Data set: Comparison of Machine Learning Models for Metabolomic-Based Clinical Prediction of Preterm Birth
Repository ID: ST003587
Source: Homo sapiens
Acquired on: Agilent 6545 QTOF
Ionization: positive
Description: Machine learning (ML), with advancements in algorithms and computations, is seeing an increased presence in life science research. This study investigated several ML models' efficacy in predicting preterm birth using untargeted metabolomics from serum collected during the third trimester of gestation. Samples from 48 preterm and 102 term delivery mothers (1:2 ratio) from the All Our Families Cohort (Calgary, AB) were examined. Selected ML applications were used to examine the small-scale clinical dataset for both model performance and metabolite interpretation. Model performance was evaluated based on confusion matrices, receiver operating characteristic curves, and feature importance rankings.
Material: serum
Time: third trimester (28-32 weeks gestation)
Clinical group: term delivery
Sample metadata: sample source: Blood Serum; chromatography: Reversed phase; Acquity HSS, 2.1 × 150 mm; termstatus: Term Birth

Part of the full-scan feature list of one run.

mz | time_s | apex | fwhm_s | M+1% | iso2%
218.174 | 172 | 9.3e2 | 4 | - | -
123.092 | 172 | 8.7e2 | 27 | - | -
281.116 | 172 | 7.9e2 | 8 | - | -
171.063 | 172 | 3.1e3 | 5 | - | -
215.089 | 172 | 1.7e3 | 6 | - | -
229.069 | 173 | 3.4e3 | 6 | 10 | -
207.088 | 173 | 1.4e3 | 5 | - | -
81.520 | 173 | 1.2e3 | 51 | - | -
130.065 | 173 | 8.3e2 | 10 | - | -
197.078 | 173 | 2.8e3 | 6 | - | -
201.073 | 173 | 2.1e3 | 5 | - | -
84.959 | 173 | 2.0e3 | 114 | - | -
211.093 | 173 | 3.8e3 | 6 | - | -
167.067 | 173 | 3.2e3 | 5 | - | -
200.071 | 174 | 1.6e3 | 4 | - | -
152.107 | 174 | 7.2e2 | 3 | - | -
302.147 | 174 | 8.3e2 | 6 | - | -
142.976 | 175 | 8.9e2 | 50 | - | -
228.084 | 175 | 8.4e2 | 4 | - | -
155.068 | 175 | 6.2e2 | 15 | - | -
255.083 | 175 | 1.3e3 | 9 | - | -
259.075 | 175 | 1.1e3 | 4 | - | -
222.078 | 176 | 1.1e3 | 4 | - | -
184.169 | 176 | 1.1e3 | 5 | - | -
164.068 | 177 | 2.0e3 | 6 | - | -
117.540 | 177 | 6.2e2 | 4 | - | -
219.053 | 177 | 2.4e3 | 4 | - | -
116.071 | 177 | 1.1e3 | 6 | - | -
87.028 | 177 | 9.9e2 | 4 | - | -
212.149 | 177 | 6.0e2 | 4 | - | -
181.047 | 178 | 2.0e3 | 7 | - | -
107.541 | 178 | 9.5e2 | 3 | - | -
233.077 | 178 | 1.0e3 | 5 | - | -
296.064 | 178 | 7.6e2 | 5 | - | -
264.613 | 178 | 6.1e2 | 4 | - | -
188.031 | 178 | 8.6e2 | 6 | - | -
138.053 | 179 | 1.7e3 | 7 | - | -
220.116 | 179 | 1.2e3 | 4 | - | -
223.093 | 179 | 5.8e2 | 7 | - | -
180.063 | 179 | 1.5e3 | 15 | - | -
379.710 | 179 | 2.0e3 | 3 | - | -
212.128 | 179 | 7.8e2 | 10 | - | -
242.100 | 180 | 1.2e3 | 6 | - | -
273.094 | 180 | 7.2e2 | 8 | - | -
228.120 | 180 | 8.3e2 | 4 | - | -
143.070 | 180 | 5.8e2 | 7 | - | -
380.212 | 180 | 7.4e2 | 4 | - | -
231.084 | 181 | 4.5e3 | 5 | 9 | -
101.007 | 181 | 5.8e2 | 4 | - | -
245.099 | 181 | 4.0e3 | 4 | 10 | -
207.024 | 181 | 9.8e2 | 4 | - | -
121.521 | 181 | 9.0e2 | 4 | - | -
251.087 | 181 | 6.4e2 | 5 | - | -
125.986 | 181 | 4.0e3 | 177 | - | -
147.031 | 181 | 1.4e3 | 67 | - | -
437.311 | 181 | 9.6e2 | 4 | - | -
249.064 | 181 | 8.9e2 | 4 | - | -
214.143 | 181 | 7.1e2 | 4 | - | -
111.044 | 181 | 6.0e2 | 5 | - | -
218.138 | 182 | 8.6e2 | 4 | - | -
163.034 | 182 | 7.7e2 | 11 | - | -
178.122 | 182 | 6.3e2 | 22 | - | -
211.144 | 182 | 8.1e2 | 4 | - | -
339.190 | 182 | 6.7e2 | 5 | - | -
226.104 | 183 | 4.0e3 | 6 | 12 | -
173.078 | 183 | 2.4e3 | 5 | - | -
203.089 | 183 | 1.0e3 | 7 | - | -
110.060 | 183 | 7.6e2 | 4 | - | -
232.154 | 183 | 2.1e3 | 6 | 15 | -
289.125 | 183 | 7.4e2 | 6 | - | -
168.063 | 184 | 4.6e3 | 5 | 8 | -
167.067 | 184 | 1.8e3 | 6 | - | -
238.106 | 184 | 1.3e3 | 5 | - | -
192.063 | 184 | 9.6e2 | 5 | - | -
140.068 | 184 | 2.9e3 | 8 | - | -
257.149 | 184 | 1.8e3 | 4 | 17 | -
257.099 | 184 | 2.5e3 | 5 | - | -
170.118 | 184 | 1.6e3 | 4 | - | -
279.131 | 184 | 1.5e3 | 7 | - | -
151.040 | 184 | 1.3e3 | 4 | - | -
170.081 | 184 | 1.3e3 | 10 | - | -
176.073 | 184 | 9.8e2 | 5 | - | -
110.012 | 184 | 8.7e2 | 5 | - | -
190.047 | 184 | 8.5e2 | 4 | - | -
201.073 | 185 | 3.0e3 | 6 | - | -
268.115 | 185 | 2.6e3 | 4 | 12 | -
215.089 | 185 | 1.7e3 | 5 | - | -
130.527 | 185 | 1.5e3 | 4 | - | -
337.172 | 185 | 5.9e2 | 9 | - | -
271.041 | 185 | 1.0e3 | 3 | - | -
227.052 | 185 | 9.3e2 | 5 | - | -
293.146 | 185 | 7.0e2 | 4 | - | -
229.068 | 185 | 4.2e3 | 5 | 9 | -
184.094 | 185 | 9.0e2 | 6 | - | -
276.143 | 185 | 8.4e2 | 4 | - | -
156.037 | 185 | 6.4e2 | 3 | - | -
239.088 | 186 | 2.0e3 | 5 | 14 | -
195.063 | 186 | 1.3e3 | 9 | - | -
169.097 | 186 | 1.6e3 | 3 | - | -
144.102 | 186 | 7.7e2 | 6 | - | -
